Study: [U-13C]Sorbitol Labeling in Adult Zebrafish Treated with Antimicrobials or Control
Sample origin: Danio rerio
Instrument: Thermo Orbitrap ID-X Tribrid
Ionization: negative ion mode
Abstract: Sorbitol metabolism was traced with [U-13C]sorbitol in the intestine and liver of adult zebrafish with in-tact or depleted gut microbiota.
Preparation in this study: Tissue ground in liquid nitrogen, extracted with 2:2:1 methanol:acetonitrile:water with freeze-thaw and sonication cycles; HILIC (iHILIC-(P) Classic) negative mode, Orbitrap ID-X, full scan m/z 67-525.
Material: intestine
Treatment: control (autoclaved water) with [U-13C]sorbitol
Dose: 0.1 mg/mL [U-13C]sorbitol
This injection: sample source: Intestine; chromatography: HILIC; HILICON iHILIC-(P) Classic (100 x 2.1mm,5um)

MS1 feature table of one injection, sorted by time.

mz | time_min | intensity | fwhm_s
653.536 | 1.22 | 1.5e4 | 4
279.163 | 1.22 | 1.4e4 | 4
313.164 | 1.22 | 1.1e4 | 4
693.450 | 1.22 | 1.1e4 | 3
671.466 | 1.22 | 9.5e3 | 3
596.525 | 1.22 | 9.2e3 | 5
625.504 | 1.22 | 8.8e3 | 4
450.268 | 1.22 | 8.1e3 | 3
285.116 | 1.22 | 8.0e3 | 5
745.504 | 1.22 | 6.7e3 | 3
590.389 | 1.22 | 6.6e3 | 4
564.336 | 1.22 | 5.8e3 | 3
407.295 | 1.22 | 5.8e3 | 2
275.059 | 1.22 | 5.1e3 | 2
353.200 | 1.22 | 4.8e3 | 3
179.046 | 1.22 | 4.6e3 | 59
462.268 | 1.22 | 4.0e3 | 2
297.153 | 1.23 | 1.2e5 | 5
321.174 | 1.23 | 1.1e5 | 4
249.149 | 1.23 | 2.2e4 | 4
369.337 | 1.23 | 1.4e4 | 3
697.504 | 1.23 | 1.1e4 | 3
295.191 | 1.23 | 9.7e3 | 20
341.306 | 1.23 | 9.4e3 | 2
309.174 | 1.23 | 9.0e3 | 3
429.374 | 1.23 | 6.8e3 | 3
627.521 | 1.23 | 6.4e3 | 3
243.011 | 1.23 | 4.6e3 | 5
312.172 | 1.24 | 3.6e4 | 4
365.342 | 1.24 | 3.5e4 | 5
274.039 | 1.24 | 1.4e4 | 4
418.300 | 1.24 | 1.1e4 | 3
634.541 | 1.24 | 1.1e4 | 2
442.300 | 1.24 | 1.0e4 | 4
703.552 | 1.24 | 9.8e3 | 3
275.041 | 1.24 | 8.5e3 | 3
614.536 | 1.24 | 8.4e3 | 3
589.416 | 1.24 | 7.3e3 | 2
422.237 | 1.24 | 6.8e3 | 2
328.248 | 1.24 | 3.2e4 | 2
295.122 | 1.24 | 3.1e4 | 5
390.229 | 1.24 | 1.9e4 | 4
412.253 | 1.24 | 1.8e4 | 5
243.069 | 1.24 | 1.6e4 | 4
522.289 | 1.24 | 1.3e4 | 5
390.268 | 1.24 | 1.2e4 | 3
353.342 | 1.24 | 9.7e3 | 2
509.267 | 1.24 | 9.5e3 | 4
438.268 | 1.24 | 7.7e3 | 2
524.305 | 1.25 | 1.2e5 | 4
386.237 | 1.25 | 9.8e4 | 4
261.026 | 1.25 | 5.1e4 | 4
388.253 | 1.25 | 4.8e4 | 4
409.236 | 1.25 | 4.0e4 | 4
445.369 | 1.25 | 2.8e4 | 6
493.262 | 1.25 | 1.8e4 | 2
471.369 | 1.25 | 1.8e4 | 6
291.054 | 1.25 | 1.7e4 | 4
559.331 | 1.25 | 1.4e4 | 4
284.239 | 1.25 | 1.4e4 | 3
495.279 | 1.25 | 1.4e4 | 3
325.312 | 1.25 | 8.7e3 | 6
655.473 | 1.26 | 1.3e5 | 3
355.264 | 1.26 | 1.1e5 | 5
337.311 | 1.26 | 1.1e5 | 5
363.209 | 1.26 | 8.6e4 | 4
328.225 | 1.26 | 5.2e4 | 5
81.808 | 1.26 | 5.0e4 | 5
311.295 | 1.26 | 4.9e4 | 5
423.221 | 1.26 | 4.9e4 | 3
436.253 | 1.26 | 4.8e4 | 4
432.221 | 1.26 | 4.7e4 | 5
410.237 | 1.26 | 3.9e4 | 5
279.221 | 1.26 | 3.8e4 | 4
384.221 | 1.26 | 3.1e4 | 2
478.263 | 1.26 | 2.4e4 | 5
339.327 | 1.26 | 2.0e4 | 4
401.291 | 1.26 | 1.8e4 | 6
328.220 | 1.26 | 1.7e4 | 4
394.205 | 1.26 | 1.6e4 | 4
381.193 | 1.26 | 1.6e4 | 6
82.059 | 1.26 | 1.5e4 | 5
396.221 | 1.26 | 1.4e4 | 2
293.248 | 1.26 | 1.3e4 | 5
437.267 | 1.26 | 1.2e4 | 6
81.934 | 1.26 | 1.2e4 | 3
351.326 | 1.26 | 1.1e4 | 4
326.983 | 1.26 | 1.1e4 | 3
82.312 | 1.26 | 8.8e3 | 3
101.061 | 1.26 | 8.7e3 | 9
609.489 | 1.27 | 5.2e4 | 3
443.338 | 1.27 | 5.2e4 | 4
360.221 | 1.27 | 5.1e4 | 3
358.206 | 1.27 | 4.4e4 | 4
463.306 | 1.27 | 3.4e4 | 5
445.353 | 1.27 | 3.2e4 | 5
631.473 | 1.27 | 2.6e4 | 3
657.489 | 1.27 | 2.5e4 | 3
451.235 | 1.27 | 2.2e4 | 10
82.060 | 1.27 | 2.1e4 | 4
632.477 | 1.27 | 2.0e4 | 4
611.504 | 1.27 | 1.9e4 | 3
191.180 | 1.27 | 1.8e4 | 4
657.509 | 1.27 | 1.6e4 | 3
374.237 | 1.27 | 1.6e4 | 3
325.218 | 1.27 | 1.3e4 | 6
317.248 | 1.27 | 1.3e4 | 4
239.059 | 1.27 | 1.2e4 | 5
437.291 | 1.27 | 6.1e4 | 5
81.809 | 1.27 | 5.8e4 | 4
382.206 | 1.27 | 4.6e4 | 5
629.458 | 1.27 | 4.5e4 | 3
356.190 | 1.27 | 4.1e4 | 4
375.221 | 1.27 | 3.1e4 | 2
452.248 | 1.27 | 2.6e4 | 7
361.236 | 1.27 | 1.8e4 | 4
149.097 | 1.27 | 1.6e4 | 2
681.510 | 1.27 | 1.6e4 | 4
372.221 | 1.27 | 1.3e4 | 5
377.237 | 1.27 | 1.2e4 | 5
79.957 | 1.27 | 1.1e4 | 2
75.734 | 1.27 | 9.0e3 | 4
75.809 | 1.27 | 8.9e3 | 2
267.233 | 1.28 | 1.1e5 | 5
416.022 | 1.28 | 7.5e4 | 5
607.473 | 1.28 | 6.6e4 | 4
406.206 | 1.28 | 6.2e4 | 8
173.423 | 1.28 | 5.2e4 | 5
312.299 | 1.28 | 1.8e4 | 3
75.452 | 1.28 | 1.7e4 | 4
344.190 | 1.28 | 1.3e4 | 5
70.059 | 1.28 | 7.1e3 | 4
354.174 | 1.29 | 8.7e4 | 8
332.190 | 1.29 | 8.1e4 | 5
315.233 | 1.29 | 7.7e4 | 5
321.243 | 1.29 | 6.7e4 | 5
387.275 | 1.29 | 6.5e4 | 3
295.264 | 1.29 | 6.0e4 | 4
330.174 | 1.29 | 5.9e4 | 6
583.473 | 1.29 | 4.3e4 | 3
403.306 | 1.29 | 3.7e4 | 5
297.279 | 1.29 | 3.6e4 | 5
535.473 | 1.29 | 3.4e4 | 4
69.809 | 1.29 | 3.4e4 | 5
315.254 | 1.29 | 3.3e4 | 5
497.294 | 1.29 | 2.9e4 | 5
404.247 | 1.29 | 2.9e4 | 8
69.808 | 1.29 | 2.4e4 | 5
257.139 | 1.29 | 2.3e4 | 4
434.295 | 1.29 | 2.1e4 | 2
70.313 | 1.29 | 1.9e4 | 5
537.489 | 1.29 | 1.8e4 | 2
439.306 | 1.29 | 1.6e4 | 5
70.312 | 1.29 | 1.5e4 | 5
75.305 | 1.29 | 1.5e4 | 4
365.246 | 1.29 | 1.5e4 | 3
563.504 | 1.29 | 1.4e4 | 4
334.205 | 1.29 | 1.3e4 | 5
341.248 | 1.29 | 1.3e4 | 3
335.296 | 1.29 | 1.2e4 | 5
611.524 | 1.29 | 1.2e4 | 3
315.209 | 1.29 | 1.2e4 | 6
75.304 | 1.29 | 1.1e4 | 6
435.275 | 1.29 | 6.2e4 | 4
265.217 | 1.29 | 4.1e4 | 5
411.275 | 1.29 | 3.8e4 | 5
361.260 | 1.29 | 3.6e4 | 5
561.489 | 1.29 | 3.4e4 | 4
559.473 | 1.29 | 3.3e4 | 4
327.254 | 1.29 | 2.8e4 | 5
341.270 | 1.29 | 2.4e4 | 6
581.457 | 1.29 | 2.0e4 | 4
249.153 | 1.29 | 1.5e4 | 5
609.510 | 1.29 | 1.3e4 | 2
295.227 | 1.30 | 4.0e4 | 5
605.406 | 1.30 | 3.9e4 | 7
375.275 | 1.30 | 3.8e4 | 5
441.322 | 1.30 | 2.2e4 | 5
280.246 | 1.30 | 2.0e4 | 2
180.030 | 1.30 | 1.4e4 | 2
427.235 | 1.30 | 1.4e4 | 6
464.310 | 1.30 | 1.3e4 | 3
114.936 | 1.30 | 8.2e3 | 8
275.201 | 1.31 | 1.5e5 | 4
384.185 | 1.31 | 6.5e4 | 8
380.190 | 1.31 | 5.4e4 | 7
305.179 | 1.31 | 3.0e4 | 7
343.227 | 1.31 | 2.8e4 | 4
327.421 | 1.31 | 7.9e3 | 2
614.537 | 1.31 | 7.5e3 | 5
386.181 | 1.31 | 6.1e3 | 3
411.240 | 1.31 | 5.7e3 | 2
251.201 | 1.31 | 1.1e5 | 5
195.139 | 1.31 | 7.8e4 | 5
249.186 | 1.31 | 5.3e4 | 5
247.170 | 1.31 | 2.9e4 | 5
428.248 | 1.31 | 1.6e4 | 5
367.212 | 1.31 | 1.5e4 | 6
299.259 | 1.31 | 1.1e4 | 2
319.228 | 1.31 | 1.0e4 | 5
402.322 | 1.31 | 1.0e4 | 5
396.349 | 1.31 | 8.6e3 | 3
457.226 | 1.31 | 5.8e3 | 4
473.218 | 1.32 | 2.4e4 | 5
317.212 | 1.32 | 1.9e4 | 7
285.207 | 1.32 | 1.2e4 | 10
205.160 | 1.32 | 1.2e4 | 7
146.025 | 1.32 | 1.2e4 | 8
327.224 | 1.33 | 3.7e4 | 3
211.134 | 1.33 | 1.9e4 | 5
392.247 | 1.33 | 8.1e3 | 4
321.643 | 1.33 | 7.6e3 | 3
320.190 | 1.33 | 5.4e3 | 3
297.243 | 1.33 | 2.4e4 | 6
197.118 | 1.33 | 1.9e4 | 5
388.307 | 1.33 | 1.4e4 | 8
533.224 | 1.33 | 1.3e4 | 4
255.123 | 1.33 | 9.9e3 | 5
851.599 | 1.33 | 6.7e3 | 4
213.186 | 1.34 | 1.1e5 | 5
460.237 | 1.34 | 4.7e4 | 6
426.232 | 1.34 | 4.4e4 | 7
402.232 | 1.34 | 3.9e4 | 5
279.226 | 1.34 | 2.9e4 | 5
840.575 | 1.34 | 2.7e4 | 5
330.138 | 1.34 | 2.3e4 | 7
448.216 | 1.34 | 1.8e4 | 4
772.528 | 1.34 | 1.4e4 | 6
406.262 | 1.34 | 1.3e4 | 5
277.181 | 1.34 | 1.2e4 | 4
525.289 | 1.34 | 1.1e4 | 8
472.274 | 1.34 | 1.1e4 | 4
296.231 | 1.34 | 9.3e3 | 4
143.107 | 1.34 | 8.6e3 | 3
496.237 | 1.34 | 8.5e3 | 3
233.154 | 1.34 | 8.2e3 | 4
453.252 | 1.34 | 8.0e3 | 3
834.529 | 1.35 | 8.5e4 | 6
450.232 | 1.35 | 8.2e4 | 8
816.576 | 1.35 | 7.9e4 | 6
746.513 | 1.35 | 4.8e4 | 4
422.201 | 1.35 | 4.4e4 | 6
352.158 | 1.35 | 3.4e4 | 7
909.549 | 1.35 | 3.2e4 | 6
890.591 | 1.35 | 3.1e4 | 6
888.575 | 1.35 | 2.4e4 | 7
390.232 | 1.35 | 2.3e4 | 5
297.170 | 1.35 | 2.1e4 | 6
225.185 | 1.35 | 1.7e4 | 6
385.188 | 1.35 | 1.6e4 | 5
307.155 | 1.35 | 1.5e4 | 9
313.148 | 1.35 | 1.5e4 | 3
388.216 | 1.35 | 1.4e4 | 4
844.607 | 1.35 | 1.3e4 | 6
773.532 | 1.35 | 1.3e4 | 5
530.324 | 1.35 | 1.1e4 | 8
774.544 | 1.35 | 1.1e4 | 5
878.592 | 1.35 | 1.0e4 | 8
470.258 | 1.35 | 9.8e3 | 4
775.547 | 1.35 | 9.8e3 | 3
540.299 | 1.35 | 8.6e3 | 3
790.539 | 1.35 | 7.7e4 | 5
838.560 | 1.35 | 6.0e4 | 5
398.201 | 1.35 | 5.8e4 | 6
788.523 | 1.35 | 3.5e4 | 4
786.508 | 1.35 | 2.8e4 | 5
555.273 | 1.35 | 2.5e4 | 4
447.187 | 1.35 | 2.1e4 | 4
290.143 | 1.35 | 2.1e4 | 6
862.558 | 1.35 | 2.0e4 | 4
400.216 | 1.35 | 1.9e4 | 6
907.534 | 1.35 | 1.3e4 | 4
848.581 | 1.35 | 9.9e3 | 4
412.216 | 1.35 | 7.5e3 | 5
792.576 | 1.35 | 7.0e3 | 3
267.196 | 1.35 | 6.8e3 | 5
374.201 | 1.36 | 9.4e4 | 5
885.549 | 1.36 | 7.8e4 | 5
818.591 | 1.36 | 5.0e4 | 6
376.180 | 1.36 | 3.6e4 | 5
237.108 | 1.36 | 2.0e4 | 7
882.522 | 1.36 | 1.8e4 | 5
269.212 | 1.36 | 1.4e4 | 6
193.159 | 1.36 | 1.3e4 | 5
304.158 | 1.36 | 1.1e4 | 6
367.233 | 1.36 | 1.0e4 | 3
324.128 | 1.36 | 1.0e4 | 9
739.511 | 1.36 | 9.4e3 | 5
749.531 | 1.36 | 9.4e3 | 4
444.223 | 1.36 | 8.8e3 | 4
484.201 | 1.36 | 6.9e3 | 5
376.216 | 1.37 | 8.2e4 | 5
400.180 | 1.37 | 5.4e4 | 6
468.242 | 1.37 | 5.1e4 | 7
470.222 | 1.37 | 2.5e4 | 6
861.549 | 1.37 | 1.4e4 | 6
410.200 | 1.37 | 1.4e4 | 3
748.526 | 1.37 | 1.2e4 | 5
207.139 | 1.37 | 7.6e3 | 4
101.024 | 1.37 | 7.4e3 | 3
221.154 | 1.38 | 1.3e5 | 6
527.305 | 1.38 | 7.2e4 | 5
883.533 | 1.38 | 6.2e4 | 5
220.146 | 1.38 | 4.6e4 | 5
806.498 | 1.38 | 4.5e4 | 6
529.320 | 1.38 | 3.9e4 | 6
362.200 | 1.38 | 3.9e4 | 6
444.242 | 1.38 | 2.6e4 | 6
857.518 | 1.38 | 2.1e4 | 4
842.591 | 1.38 | 2.0e4 | 6
364.216 | 1.38 | 1.9e4 | 5
389.164 | 1.38 | 1.8e4 | 4
73.295 | 1.38 | 1.6e4 | 6
399.204 | 1.38 | 1.5e4 | 5
336.148 | 1.38 | 1.4e4 | 3
331.149 | 1.38 | 1.3e4 | 5
776.523 | 1.38 | 1.3e4 | 6
446.258 | 1.38 | 1.3e4 | 3
792.548 | 1.38 | 1.2e4 | 5
855.503 | 1.38 | 1.1e4 | 5
714.508 | 1.38 | 1.1e4 | 6
330.155 | 1.38 | 1.1e4 | 8
299.132 | 1.38 | 9.1e3 | 5
621.416 | 1.38 | 9.0e3 | 3
908.536 | 1.38 | 8.8e3 | 4
371.190 | 1.38 | 7.6e3 | 5
418.190 | 1.38 | 7.2e3 | 3
810.529 | 1.38 | 4.9e3 | 3
432.206 | 1.38 | 5.6e4 | 4
881.518 | 1.38 | 3.7e4 | 5
426.195 | 1.38 | 3.3e4 | 5
329.152 | 1.38 | 2.7e4 | 6
621.400 | 1.38 | 2.6e4 | 6
736.492 | 1.38 | 2.1e4 | 6
386.200 | 1.38 | 1.5e4 | 9
498.253 | 1.38 | 1.3e4 | 6
73.294 | 1.38 | 1.1e4 | 6
859.533 | 1.38 | 1.0e4 | 4
354.115 | 1.38 | 9.0e3 | 5
316.159 | 1.38 | 7.3e3 | 5
814.559 | 1.38 | 6.5e3 | 3
300.127 | 1.39 | 1.3e5 | 5
360.185 | 1.39 | 4.0e4 | 6
443.230 | 1.39 | 3.9e4 | 8
587.359 | 1.39 | 2.4e4 | 4
288.127 | 1.39 | 1.7e4 | 6
738.507 | 1.39 | 1.6e4 | 3
241.181 | 1.39 | 1.2e4 | 3
351.156 | 1.39 | 8.9e3 | 5
911.562 | 1.39 | 8.5e3 | 6
489.286 | 1.39 | 7.9e3 | 4
377.183 | 1.39 | 7.7e3 | 4
421.246 | 1.39 | 7.4e3 | 8
209.154 | 1.39 | 7.4e3 | 9
372.185 | 1.40 | 6.1e4 | 7
320.153 | 1.40 | 4.6e4 | 5
466.227 | 1.40 | 3.8e4 | 6
286.202 | 1.40 | 2.8e4 | 6
314.106 | 1.40 | 2.3e4 | 8
278.143 | 1.40 | 1.9e4 | 6
271.227 | 1.40 | 1.8e4 | 4
394.169 | 1.40 | 1.8e4 | 6
291.135 | 1.40 | 1.7e4 | 4
382.146 | 1.40 | 1.5e4 | 4
357.175 | 1.40 | 1.4e4 | 6
183.102 | 1.40 | 1.1e4 | 9
343.141 | 1.40 | 7.4e3 | 3
758.497 | 1.40 | 6.9e3 | 2
396.185 | 1.40 | 4.2e4 | 6
302.143 | 1.40 | 3.5e4 | 5
302.106 | 1.40 | 2.8e4 | 5
301.627 | 1.40 | 2.8e4 | 4
483.273 | 1.40 | 2.0e4 | 3
186.158 | 1.40 | 1.5e4 | 5
318.228 | 1.40 | 1.2e4 | 5
309.191 | 1.40 | 1.2e4 | 2
323.171 | 1.40 | 1.2e4 | 6
786.529 | 1.40 | 1.0e4 | 5
310.133 | 1.40 | 9.7e3 | 3
313.238 | 1.40 | 8.7e3 | 8
427.199 | 1.40 | 8.5e3 | 5
509.258 | 1.40 | 5.9e3 | 4
442.227 | 1.41 | 1.5e5 | 7
422.258 | 1.41 | 4.5e4 | 7
420.243 | 1.41 | 4.0e4 | 8
276.127 | 1.41 | 3.9e4 | 6
314.208 | 1.41 | 2.5e4 | 6
350.200 | 1.41 | 2.4e4 | 6
438.196 | 1.41 | 1.2e4 | 6
197.154 | 1.41 | 1.1e4 | 7
121.039 | 1.41 | 1.1e4 | 5
374.164 | 1.41 | 1.0e4 | 7
312.091 | 1.41 | 8.5e3 | 4
317.161 | 1.41 | 7.9e3 | 3
430.226 | 1.41 | 7.0e3 | 3
243.159 | 1.41 | 5.7e3 | 5
444.233 | 1.41 | 5.2e3 | 4
370.169 | 1.42 | 1.4e5 | 7
440.211 | 1.42 | 1.3e5 | 9
348.185 | 1.42 | 1.3e5 | 5
